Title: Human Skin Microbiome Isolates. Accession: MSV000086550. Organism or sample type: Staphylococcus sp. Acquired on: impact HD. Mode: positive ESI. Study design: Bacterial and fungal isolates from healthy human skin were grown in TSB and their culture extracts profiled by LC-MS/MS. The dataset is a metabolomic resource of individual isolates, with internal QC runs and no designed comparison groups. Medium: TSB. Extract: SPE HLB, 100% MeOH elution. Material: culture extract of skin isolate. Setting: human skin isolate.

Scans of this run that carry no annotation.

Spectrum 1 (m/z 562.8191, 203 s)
m/z (Th), height
245.0986, 1000
171.1272, 498
199.1248, 453
455.2607, 357
342.1715, 338
344.1724, 230
227.0858, 205
472.2880, 182
199.0886, 157
427.2656, 154
120.0532, 147
246.1015, 137
217.1158, 133
456.2643, 127
555.3286, 125
70.0297, 120
486.2679, 108
358.2044, 104
343.1750, 91
229.1017, 80
200.1272, 76
72.0458, 74

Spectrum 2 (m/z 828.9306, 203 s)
m/z (Th), height
341.1724, 1000
244.1136, 267
673.3396, 245
434.1980, 210
342.1752, 193
226.1017, 162
526.2676, 121
644.3414, 112
645.3441, 105
674.3425, 97
531.2546, 87
395.2226, 74
436.2505, 70
406.2025, 69
323.1609, 68
616.3459, 62
488.2458, 55
435.2017, 50
245.1149, 50
209.0736, 50
115.0583, 47

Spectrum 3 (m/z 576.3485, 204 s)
m/z (Th), height
404.7199, 1000
405.2213, 578
231.1535, 531
390.7217, 487
86.0637, 348
183.1285, 327
461.2643, 306
447.2655, 290
391.2239, 246
211.1262, 232
447.7668, 189
461.7656, 173
155.0578, 172
70.0298, 172
342.1932, 159
405.7226, 154
410.2441, 141
356.1910, 119
517.8067, 103
331.1815, 99
574.3561, 94
229.1375, 93

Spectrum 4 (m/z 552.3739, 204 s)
m/z (Th), height
229.1378, 1000
211.1257, 519
183.1284, 429
230.1409, 151
70.0298, 142
324.2173, 88
212.1289, 79
86.0640, 78
552.3734, 75
184.1315, 57
342.2289, 45
306.2059, 41

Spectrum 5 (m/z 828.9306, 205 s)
m/z (Th), height
341.1723, 1000
244.1135, 261
673.3390, 251
434.1982, 212
342.1750, 198
226.1019, 174
526.2672, 120
644.3412, 111
645.3439, 110
674.3422, 100
531.2548, 83
395.2218, 73
436.2501, 70
323.1612, 69
406.2020, 69
616.3452, 68
488.2470, 58
435.2005, 54
245.1149, 49
209.0731, 48
115.0583, 42

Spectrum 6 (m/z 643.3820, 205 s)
m/z (Th), height
183.1285, 1000
342.2288, 832
211.1258, 722
155.0580, 568
263.1248, 542
360.1830, 536
127.0596, 278
284.1271, 224
343.2326, 186
245.1705, 165
70.0300, 135
399.1958, 129
184.1313, 121
302.1381, 117
120.0529, 116
245.1065, 105
371.1999, 99
217.1161, 98
212.1288, 97
643.3801, 92
541.2961, 86
484.2882, 80

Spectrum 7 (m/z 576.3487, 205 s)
m/z (Th), height
404.7197, 1000
231.1532, 527
390.7227, 516
405.2205, 504
86.0642, 417
183.1280, 381
229.1372, 346
447.2664, 287
211.1253, 281
461.2634, 254
263.1244, 242
70.0300, 235
155.0580, 224
391.2236, 213
342.1932, 206
360.1829, 182
447.7672, 178
356.1906, 150
405.7234, 144
461.7650, 137
410.2445, 121
120.0534, 115

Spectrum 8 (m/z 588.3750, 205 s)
m/z (Th), height
245.1126, 1000
211.1258, 812
183.1285, 732
217.1158, 680
358.2034, 478
263.1242, 319
120.0530, 304
86.0639, 251
324.2174, 232
231.1537, 215
246.1160, 192
588.3745, 184
70.0299, 179
471.2914, 169
441.3008, 145
359.2065, 141
199.1611, 133
443.2973, 123
218.1191, 117
212.1288, 105
227.1584, 87
184.1314, 85

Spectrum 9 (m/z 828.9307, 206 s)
m/z (Th), height
341.1724, 1000
244.1137, 258
673.3394, 234
434.1982, 211
342.1752, 188
226.1018, 178
526.2674, 122
644.3413, 108
645.3442, 107
674.3430, 95
531.2546, 84
395.2226, 77
436.2500, 73
406.2018, 69
323.1612, 66
616.3463, 62
488.2473, 55
115.0582, 53
435.2012, 50
209.0740, 49
245.1144, 47

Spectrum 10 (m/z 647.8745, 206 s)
m/z (Th), height
360.1830, 1000
263.1247, 576
361.1864, 233
541.2958, 139
211.1256, 99
264.1283, 94
183.1285, 92
523.2850, 86
440.2456, 63
197.1089, 56
70.0298, 54
296.1850, 51
312.1809, 50
542.2984, 42

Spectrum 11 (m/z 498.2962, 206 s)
m/z (Th), height
171.1272, 1000
342.1720, 985
199.1245, 971
116.0422, 845
455.2605, 642
120.0530, 531
245.1133, 436
227.0862, 376
427.2653, 334
217.1159, 312
226.1018, 304
197.1085, 266
195.0930, 260
343.1749, 241
86.0640, 229
472.2871, 210
456.2637, 203
358.2041, 192
169.1113, 177
395.2587, 173
70.0300, 170
296.1839, 168

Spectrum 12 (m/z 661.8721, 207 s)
m/z (Th), height
245.0976, 1000
583.3231, 193
496.3094, 190
397.2379, 181
246.1010, 140
298.1645, 120
455.2607, 100
342.1717, 91
584.3254, 75
497.3123, 59
70.0297, 53
296.1852, 53
355.1525, 50
297.1754, 44
398.2404, 43
148.0362, 43
86.0639, 43
472.2869, 43
197.1093, 42
593.3663, 40

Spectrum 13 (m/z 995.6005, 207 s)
m/z (Th), height
698.3892, 1000
699.3923, 377
995.5984, 324
583.3237, 287
880.5334, 226
601.3344, 198
455.2606, 164
752.4731, 153
342.1720, 124
881.5364, 105
700.3969, 100
584.3259, 86
797.4594, 78
602.3379, 71
682.3914, 70
753.4767, 69
296.1841, 60
341.1724, 57
199.1248, 54
554.3317, 48
555.3300, 44
395.2573, 42

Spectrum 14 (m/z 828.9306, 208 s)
m/z (Th), height
341.1722, 1000
244.1136, 267
673.3391, 235
434.1978, 212
342.1747, 182
226.1017, 182
526.2673, 124
645.3434, 106
644.3397, 97
674.3424, 94
531.2532, 82
395.2222, 73
406.2019, 70
436.2503, 69
323.1609, 67
616.3453, 64
115.0581, 56
488.2470, 55
435.2007, 51
245.1148, 50
209.0736, 49

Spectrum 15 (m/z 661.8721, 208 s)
m/z (Th), height
245.0976, 1000
397.2376, 194
583.3226, 188
496.3085, 177
246.1009, 140
298.1646, 132
360.1838, 106
342.1726, 101
455.2615, 98
584.3228, 91
229.1370, 86
86.0638, 82
70.0297, 80
263.1236, 70
197.1089, 62
120.0536, 61
183.1286, 56
296.1855, 53
497.3106, 52
427.2640, 46
148.0356, 44
199.0887, 44

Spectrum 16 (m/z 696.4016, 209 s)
m/z (Th), height
360.1829, 1000
263.1248, 442
361.1869, 227
638.3519, 84
264.1286, 70
199.1243, 52
166.0310, 44
70.0299, 41

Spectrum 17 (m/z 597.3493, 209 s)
m/z (Th), height
496.3102, 1000
397.2381, 799
116.0424, 677
227.0862, 522
298.1648, 521
342.1718, 520
226.1017, 484
455.2607, 395
583.3237, 343
297.1753, 310
497.3138, 305
86.0640, 295
593.3648, 269
242.1340, 250
296.1853, 228
398.2417, 202
197.1092, 201
345.7031, 195
427.2643, 171
101.0407, 170
120.0531, 159
468.3150, 155

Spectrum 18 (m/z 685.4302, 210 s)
m/z (Th), height
211.1259, 1000
183.1286, 806
245.1129, 608
441.3020, 600
231.1537, 414
324.2177, 401
217.1160, 377
685.4295, 271
342.1717, 250
455.2609, 238
185.1441, 188
442.3059, 172
86.0639, 147
568.3478, 144
212.1290, 127
510.7993, 113
246.1159, 100
184.1315, 99
70.0299, 95
213.1407, 86
427.2650, 83
325.2207, 83

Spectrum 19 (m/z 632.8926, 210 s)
m/z (Th), height
461.2644, 1000
231.1536, 726
461.7655, 572
183.1280, 473
86.0639, 460
517.8083, 431
211.1257, 417
447.2661, 343
518.3089, 258
503.8098, 255
404.7204, 251
412.7364, 250
70.0300, 238
398.7382, 225
462.2671, 214
504.3113, 211
376.2085, 196
447.7684, 176
441.3031, 176
360.1832, 141
229.1383, 136
405.2208, 131

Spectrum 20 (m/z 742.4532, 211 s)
m/z (Th), height
211.1260, 1000
441.3021, 885
183.1286, 806
155.0580, 506
324.2178, 439
742.4526, 386
231.1537, 334
625.3712, 319
512.2838, 302
399.1960, 299
484.2888, 281
284.1268, 265
442.3055, 254
302.1385, 249
127.0598, 201
597.3755, 190
371.2014, 166
245.1129, 150
626.3743, 149
370.2046, 129
212.1289, 127
217.1160, 126

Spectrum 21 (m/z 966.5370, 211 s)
m/z (Th), height
360.1833, 1000
508.2741, 223
361.1863, 222
409.2022, 159
263.1249, 143
607.3453, 91
509.2772, 58
381.2062, 51
480.2784, 51

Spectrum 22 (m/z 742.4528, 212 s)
m/z (Th), height
211.1259, 1000
183.1284, 822
441.3019, 790
155.0579, 503
324.2177, 422
231.1536, 328
742.4520, 309
625.3706, 281
512.2831, 275
399.1952, 271
284.1264, 260
484.2884, 244
302.1380, 232
442.3047, 220
127.0597, 213
597.3751, 162
371.2009, 159
245.1130, 142
217.1154, 135
626.3736, 125
212.1288, 122
370.2046, 120

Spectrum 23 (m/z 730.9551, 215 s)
m/z (Th), height
169.1115, 1000
197.1089, 796
730.9548, 500
615.8708, 356
559.3285, 316
231.1536, 296
616.3726, 294
263.1241, 223
559.8275, 218
310.2012, 209
510.7997, 204
360.1828, 197
211.1257, 167
672.4138, 164
183.1288, 151
441.3029, 148
672.9144, 145
86.0641, 130
70.0296, 128
616.8726, 128
367.2258, 123
511.3024, 117

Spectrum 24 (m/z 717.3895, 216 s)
m/z (Th), height
245.0979, 1000
409.2018, 589
583.3232, 548
508.2737, 511
381.2061, 297
584.3257, 216
169.1113, 213
310.1288, 180
455.2610, 180
607.3445, 158
509.2773, 157
480.2782, 147
410.2050, 145
246.1010, 140
342.1718, 138
189.0667, 99
472.2879, 76
682.3931, 75
197.1090, 73
555.3279, 73
292.1165, 72
382.2086, 63

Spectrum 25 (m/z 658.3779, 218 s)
m/z (Th), height
245.0982, 1000
583.3233, 384
342.1713, 235
455.2610, 215
584.3260, 134
246.1018, 128
472.2879, 115
70.0297, 107
427.2650, 106
120.0530, 102
211.1256, 89
638.3506, 84
217.1160, 83
486.2672, 73
195.0932, 71
183.1287, 71
358.2039, 66
555.3285, 66
308.1852, 64
456.2638, 63
169.1117, 62
343.1745, 61

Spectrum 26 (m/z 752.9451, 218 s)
m/z (Th), height
360.1830, 1000
263.1248, 355
361.1861, 240
264.1278, 61
751.4371, 56
638.3524, 43

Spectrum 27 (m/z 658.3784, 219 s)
m/z (Th), height
245.0980, 1000
583.3226, 390
342.1717, 243
455.2604, 206
584.3251, 139
246.1011, 131
70.0298, 118
472.2881, 116
427.2649, 109
217.1161, 101
120.0531, 100
211.1257, 94
183.1281, 80
486.2668, 75
638.3520, 75
555.3268, 69
197.1086, 69
169.1109, 69
308.1858, 66
456.2642, 64
195.0932, 61
358.2042, 60

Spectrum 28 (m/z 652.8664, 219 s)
m/z (Th), height
409.2018, 1000
583.3229, 728
508.2734, 726
381.2056, 580
169.1113, 527
342.1715, 492
455.2609, 468
310.1283, 409
116.0423, 395
584.3261, 269
410.2052, 244
227.0861, 241
480.2775, 238
226.1015, 222
509.2757, 217
245.1046, 207
607.3443, 202
427.2652, 188
292.1164, 175
197.1088, 169
472.2872, 167
296.1844, 154

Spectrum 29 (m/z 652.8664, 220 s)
m/z (Th), height
409.2018, 1000
583.3231, 713
508.2735, 703
169.1113, 599
381.2056, 555
455.2607, 542
342.1714, 475
116.0421, 440
310.1284, 357
584.3264, 297
227.0858, 277
245.1017, 262
427.2665, 225
509.2754, 224
480.2776, 220
226.1016, 219
410.2058, 211
197.1086, 196
607.3442, 194
472.2883, 176
70.0297, 174
120.0530, 172

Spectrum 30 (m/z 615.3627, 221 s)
m/z (Th), height
116.0424, 1000
342.1717, 981
583.3226, 812
455.2601, 736
120.0529, 499
227.0855, 474
245.1132, 443
427.2652, 416
70.0298, 368
211.1261, 365
226.1016, 361
183.1283, 354
217.1157, 350
195.0937, 310
584.3262, 294
86.0640, 290
308.1853, 275
472.2874, 274
343.1751, 268
197.1092, 258
169.1111, 242
456.2640, 232

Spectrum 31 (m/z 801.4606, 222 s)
m/z (Th), height
437.1978, 1000
169.1110, 799
342.2295, 630
409.2011, 610
338.1245, 534
211.1264, 445
183.1277, 394
550.2869, 287
438.2015, 237
197.1089, 187
410.2030, 141
607.3093, 141
86.0637, 125
360.1798, 113
70.0294, 108
551.2862, 100
189.0671, 100
367.2257, 100
310.2047, 96
170.1141, 95
339.1288, 93
799.4844, 91

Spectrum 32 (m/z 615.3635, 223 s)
m/z (Th), height
116.0424, 1000
342.1724, 930
583.3238, 776
455.2607, 585
120.0539, 534
227.0862, 504
245.1131, 458
183.1284, 402
217.1159, 351
211.1245, 349
226.1026, 339
86.0638, 327
70.0296, 327
195.0929, 282
584.3230, 273
472.2878, 270
427.2647, 269
308.1871, 262
343.1735, 261
409.2376, 253
314.1725, 236
169.1120, 217

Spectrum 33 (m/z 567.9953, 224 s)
m/z (Th), height
169.1115, 1000
338.1248, 459
437.1978, 440
409.2011, 358
86.0638, 319
197.1093, 313
231.1536, 295
70.0299, 238
510.7998, 219
183.1279, 195
118.0581, 139
170.1150, 133
496.8015, 121
511.3025, 120
404.7203, 107
438.2021, 105
241.0664, 103
211.1262, 101
550.2872, 95
410.2052, 86
559.3284, 83
339.1270, 81

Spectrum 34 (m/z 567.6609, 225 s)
m/z (Th), height
169.1113, 1000
338.1243, 425
437.1978, 408
86.0638, 336
231.1543, 324
197.1095, 279
409.2015, 266
510.7987, 198
70.0298, 178
183.1285, 150
118.0583, 149
404.7199, 131
438.2015, 116
211.1263, 113
241.0656, 109
170.1150, 107
511.3010, 103
496.8032, 99
550.2851, 99
461.2626, 93
339.1275, 91
559.3293, 85

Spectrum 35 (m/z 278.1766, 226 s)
m/z (Th), height
191.0654, 1000
218.0912, 639
117.0417, 634
233.1158, 624
205.0822, 530
105.0401, 519
91.0224, 425
155.0618, 371
179.0637, 344
203.0667, 343
204.0739, 318
178.0564, 274
192.0710, 255
278.1767, 238
129.0431, 203
115.0257, 161
193.0811, 144
217.0835, 119
234.1185, 108
219.0954, 100
206.0853, 81
141.0447, 72

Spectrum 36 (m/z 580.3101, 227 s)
m/z (Th), height
169.1115, 1000
86.0640, 730
263.1248, 605
70.0299, 546
231.1533, 405
424.2080, 332
118.0581, 317
197.1082, 253
213.0686, 251
120.0532, 249
195.0566, 235
500.2824, 235
478.2278, 208
338.1229, 203
500.9500, 188
241.0649, 181
129.0751, 171
84.0115, 170
183.1282, 168

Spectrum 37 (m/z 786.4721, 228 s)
m/z (Th), height
231.1534, 1000
441.3027, 609
211.1257, 561
183.1283, 526
393.2418, 470
86.0638, 457
478.2627, 426
421.2381, 341
566.3182, 327
324.2173, 298
614.8444, 289
280.1528, 259
566.8180, 226
615.3460, 221
552.3199, 206
70.0295, 180
671.3888, 166
442.3046, 164
308.1488, 155
552.8209, 154
671.8901, 144
479.2650, 142

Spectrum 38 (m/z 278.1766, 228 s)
m/z (Th), height
191.0655, 1000
233.1158, 704
218.0910, 643
117.0419, 626
205.0818, 569
105.0397, 533
91.0223, 448
155.0616, 412
204.0738, 358
203.0667, 350
179.0636, 341
278.1770, 302
178.0562, 299
192.0710, 295
129.0432, 254
193.0797, 150
115.0258, 140
219.0938, 119
234.1194, 117
217.0824, 109
141.0447, 101
206.0858, 80

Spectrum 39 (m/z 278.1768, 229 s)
m/z (Th), height
191.0653, 1000
233.1158, 684
117.0418, 658
218.0914, 630
105.0400, 549
205.0817, 533
91.0222, 480
204.0734, 363
155.0619, 356
203.0663, 353
179.0632, 334
192.0708, 313
178.0564, 294
129.0434, 263
278.1758, 249
193.0799, 154
115.0262, 151
217.0828, 137
234.1200, 120
141.0444, 108
219.0945, 98
206.0852, 98

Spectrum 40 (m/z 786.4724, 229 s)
m/z (Th), height
231.1535, 1000
183.1290, 662
86.0639, 660
441.3012, 640
211.1247, 528
478.2627, 458
393.2422, 454
189.0664, 388
421.2388, 348
566.3160, 323
360.1830, 314
324.2188, 312
70.0297, 301
566.8189, 259
263.1242, 239
280.1516, 231
552.3210, 218
615.3455, 211
614.8439, 199
308.1495, 167
671.8868, 165
442.3061, 164

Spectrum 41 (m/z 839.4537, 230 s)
m/z (Th), height
508.2735, 1000
409.2018, 871
583.3234, 506
607.3448, 393
381.2053, 327
489.2344, 318
509.2771, 273
480.2786, 240
227.0858, 205
310.1281, 196
169.1112, 190
584.3260, 187
410.2045, 179
608.3470, 161
455.2605, 153
263.1271, 144
809.4229, 131
340.1770, 121
342.1714, 92
490.2372, 82
360.1831, 80
382.2080, 70

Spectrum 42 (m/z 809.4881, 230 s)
m/z (Th), height
473.2719, 1000
360.1830, 360
474.2743, 313
376.2149, 130
361.1859, 82
263.1245, 75
189.0662, 71
342.1704, 70
751.4401, 60
572.3427, 49
245.1129, 49
120.0533, 47
475.2782, 46
217.1165, 41

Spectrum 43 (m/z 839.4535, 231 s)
m/z (Th), height
508.2727, 1000
409.2018, 951
583.3220, 533
381.2054, 351
607.3430, 344
169.1111, 318
227.0853, 296
509.2758, 286
489.2349, 271
480.2759, 228
410.2037, 211
310.1284, 198
263.1263, 175
584.3257, 162
455.2601, 151
608.3480, 145
340.1774, 134
809.4210, 132
360.1854, 122
342.1712, 114
86.0642, 102
197.1083, 98

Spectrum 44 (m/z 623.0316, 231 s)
m/z (Th), height
540.0042, 1000
623.0314, 875
477.9851, 356
558.0150, 314
393.9637, 211
475.9896, 208
455.9837, 197
189.0666, 175
413.9708, 147
415.9652, 136
331.9432, 109
541.0062, 101
351.9513, 83
289.9302, 62
457.9792, 58
229.1381, 55
269.9240, 44
329.9478, 42
353.9459, 42
287.9352, 40

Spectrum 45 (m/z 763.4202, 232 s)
m/z (Th), height
189.0665, 1000
360.1835, 181
263.1244, 102
190.0698, 93
120.0530, 88
86.0639, 87
86.0275, 79
171.0539, 68
188.0824, 67
737.4184, 63
155.0574, 63
70.0304, 59
601.3352, 54
573.3378, 49
183.1292, 47
361.1850, 42
229.1372, 41

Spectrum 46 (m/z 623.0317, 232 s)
m/z (Th), height
540.0036, 1000
623.0310, 908
477.9850, 387
558.0145, 345
393.9626, 258
475.9896, 245
455.9815, 211
189.0664, 173
415.9651, 143
413.9713, 135
331.9437, 131
541.0044, 104
351.9504, 102
289.9301, 89
457.9791, 66
269.9229, 57
373.9576, 54
290.9149, 51
353.9455, 50
171.0541, 49
125.9644, 48
291.9261, 47

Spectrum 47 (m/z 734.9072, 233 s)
m/z (Th), height
189.0663, 1000
86.0633, 126
680.3986, 91
263.1251, 80
211.1259, 79
190.0687, 77
86.0271, 76
120.0520, 76
644.0111, 71
227.0862, 65
231.1530, 65
188.0839, 64
183.1284, 63
70.0298, 61
229.1380, 59
155.0576, 58
171.0541, 56
622.0270, 53
652.4030, 50
129.0752, 48
573.3382, 47
127.0601, 45

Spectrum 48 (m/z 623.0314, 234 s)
m/z (Th), height
540.0038, 1000
623.0314, 949
477.9853, 409
558.0145, 349
393.9629, 261
475.9899, 257
455.9825, 211
413.9698, 150
415.9658, 144
331.9433, 138
189.0666, 110
541.0054, 110
351.9504, 99
289.9305, 76
457.9780, 65
269.9225, 52
373.9549, 52
329.9480, 51
353.9445, 50
290.9148, 50
395.9577, 46
333.9382, 45

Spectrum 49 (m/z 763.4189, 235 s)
m/z (Th), height
189.0662, 1000
86.0636, 152
263.1240, 127
120.0524, 126
360.1811, 124
171.0542, 103
86.0280, 100
229.1373, 93
70.0294, 91
155.0579, 65
129.0739, 64
183.1283, 63
190.0690, 61
143.0943, 60
169.1110, 55
211.1242, 53
601.3323, 49
127.0588, 47
573.3371, 44
488.2427, 44
227.0851, 41

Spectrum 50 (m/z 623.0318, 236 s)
m/z (Th), height
540.0035, 1000
623.0317, 880
477.9850, 398
558.0156, 348
393.9630, 265
475.9892, 254
455.9826, 218
413.9706, 178
415.9658, 159
331.9435, 136
351.9512, 103
541.0062, 91
289.9307, 76
189.0668, 69
457.9780, 65
269.9224, 56
291.9270, 53
353.9457, 53
287.9340, 51
290.9152, 50
333.9378, 49
329.9472, 46

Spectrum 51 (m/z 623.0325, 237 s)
m/z (Th), height
540.0040, 1000
623.0317, 905
477.9846, 396
558.0150, 346
393.9633, 254
189.0666, 236
475.9893, 232
455.9825, 219
413.9703, 162
415.9660, 162
331.9440, 145
351.9511, 97
541.0064, 88
289.9299, 83
457.9781, 68
269.9230, 56
373.9563, 55
290.9153, 54
329.9473, 52
353.9468, 47
291.9253, 47
311.9365, 46

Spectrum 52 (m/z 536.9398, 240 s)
m/z (Th), height
263.1244, 1000
129.0746, 526
70.0300, 442
226.1376, 332
169.1118, 313
535.3221, 311
120.0536, 295
197.1084, 265
84.0481, 253
264.1281, 221
136.0499, 219
389.1767, 213
217.1157, 186
127.0593, 162
110.0429, 156
189.0664, 147
171.0563, 140
143.0938, 137
240.1172, 134
371.1971, 134
326.1603, 133
155.0558, 133

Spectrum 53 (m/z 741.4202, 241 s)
m/z (Th), height
283.0942, 1000
380.1522, 924
255.0973, 526
381.1563, 233
493.2395, 203
284.0976, 182
465.2461, 120
227.1019, 97
494.2438, 86
129.0755, 84
256.1018, 82
263.1241, 78
120.0528, 73
183.1285, 72
231.1521, 65
189.0669, 57
86.0630, 56
155.0567, 50
211.1263, 49
127.0601, 48
171.0552, 46
115.0565, 40

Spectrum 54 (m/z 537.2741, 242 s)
m/z (Th), height
263.1245, 1000
129.0758, 420
226.1363, 411
70.0302, 333
120.0524, 328
169.1126, 239
535.3209, 209
217.1158, 194
136.0514, 183
389.1741, 180
264.1286, 146
84.0483, 144
326.1599, 133
197.1081, 127
166.0620, 125
86.0634, 119
116.0425, 119
240.1201, 118
209.0732, 115
143.0934, 109
110.0422, 104
534.3272, 102

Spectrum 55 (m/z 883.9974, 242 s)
m/z (Th), height
328.1753, 1000
86.0639, 399
120.0536, 336
370.1691, 324
668.3748, 300
215.0838, 279
781.4623, 273
427.2500, 244
229.1022, 233
299.1983, 220
186.1035, 206
223.0891, 189
129.0753, 178
556.2952, 174
883.9933, 161
205.0779, 157
300.1801, 155
201.1049, 153
329.1785, 134
171.0554, 132
399.2538, 128
166.0655, 125

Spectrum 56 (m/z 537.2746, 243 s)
m/z (Th), height
263.1246, 1000
129.0751, 588
226.1388, 391
70.0295, 378
169.1120, 322
120.0532, 306
136.0498, 275
84.0477, 252
535.3188, 251
86.0632, 221
264.1285, 218
389.1765, 204
197.1073, 187
240.1185, 187
217.1167, 163
115.0580, 156
110.0427, 156
143.0926, 154
166.0642, 151
127.0605, 151
229.1381, 149
326.1590, 145

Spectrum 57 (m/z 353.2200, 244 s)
m/z (Th), height
353.2212, 1000
259.1533, 360
351.2041, 307
235.1526, 219
203.0867, 193
193.0771, 175
185.1110, 129
110.0421, 124
188.0626, 119
270.1712, 102
120.0528, 95
335.2070, 90
130.9757, 80
145.0759, 73
91.0231, 71
86.0629, 70
161.0696, 64
221.1031, 61
159.0932, 61
143.0588, 59
217.1406, 59
197.1046, 54

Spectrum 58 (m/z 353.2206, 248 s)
m/z (Th), height
353.2203, 1000
185.1126, 448
351.2040, 339
157.0777, 229
270.1715, 214
183.0573, 202
110.0416, 157
138.0671, 155
159.0945, 132
119.0571, 129
117.0417, 128
129.0761, 122
124.0481, 121
130.9756, 107
131.0590, 96
155.0643, 89
86.0652, 86
145.0744, 82
148.9882, 81
143.0584, 79
120.0536, 77
95.0542, 75

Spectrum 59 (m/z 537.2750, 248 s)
m/z (Th), height
263.1253, 1000
129.0755, 703
70.0298, 612
120.0524, 577
169.1117, 456
226.1381, 391
136.0499, 385
84.0480, 337
264.1241, 309
197.1088, 264
535.3170, 252
245.1118, 237
326.1585, 213
115.0589, 195
171.0543, 177
227.0823, 164
86.0633, 160
110.0430, 160
371.1961, 160
189.0641, 156
155.0577, 152
217.1141, 151

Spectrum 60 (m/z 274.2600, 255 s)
m/z (Th), height
274.2598, 1000
106.0565, 134
256.2481, 121
88.0443, 109
130.9761, 106
102.0620, 79
110.0415, 62
218.0862, 45
205.0812, 44
105.0394, 42
120.0537, 41
84.0490, 34
192.0718, 34
111.9981, 33
183.0607, 32

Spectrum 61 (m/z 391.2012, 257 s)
m/z (Th), height
391.1999, 1000
389.2107, 246
373.1718, 64
209.0446, 44
120.0524, 41
130.9751, 33
70.0314, 32
177.1076, 32
94.0361, 23
155.0570, 22
129.0759, 22
235.1070, 22
110.0426, 21
141.0675, 20
184.9667, 19
195.0896, 19
303.1057, 19
197.1090, 18
210.0492, 18
183.0585, 17
223.0355, 17

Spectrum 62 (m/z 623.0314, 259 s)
m/z (Th), height
540.0036, 1000
623.0308, 833
477.9843, 391
558.0143, 315
393.9636, 263
475.9889, 238
455.9821, 207
413.9698, 162
415.9653, 141
331.9428, 127
541.0057, 105
351.9505, 89
289.9297, 72
457.9786, 62
291.9265, 48
269.9223, 48
329.9483, 46
287.9345, 44
333.9390, 44
353.9455, 43
125.9645, 42
290.9154, 42

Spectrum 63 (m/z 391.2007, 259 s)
m/z (Th), height
389.2125, 1000
391.2019, 783
373.1744, 135
148.9881, 108
130.9748, 83
84.0478, 76
109.0717, 61
129.0750, 60
156.0578, 57
209.0426, 57
70.0307, 51
120.0557, 51
162.0761, 50
177.1124, 48
107.0611, 45
140.0567, 44
197.1100, 44
185.0394, 43
226.1021, 43
303.0951, 43
136.0489, 41
277.1281, 40
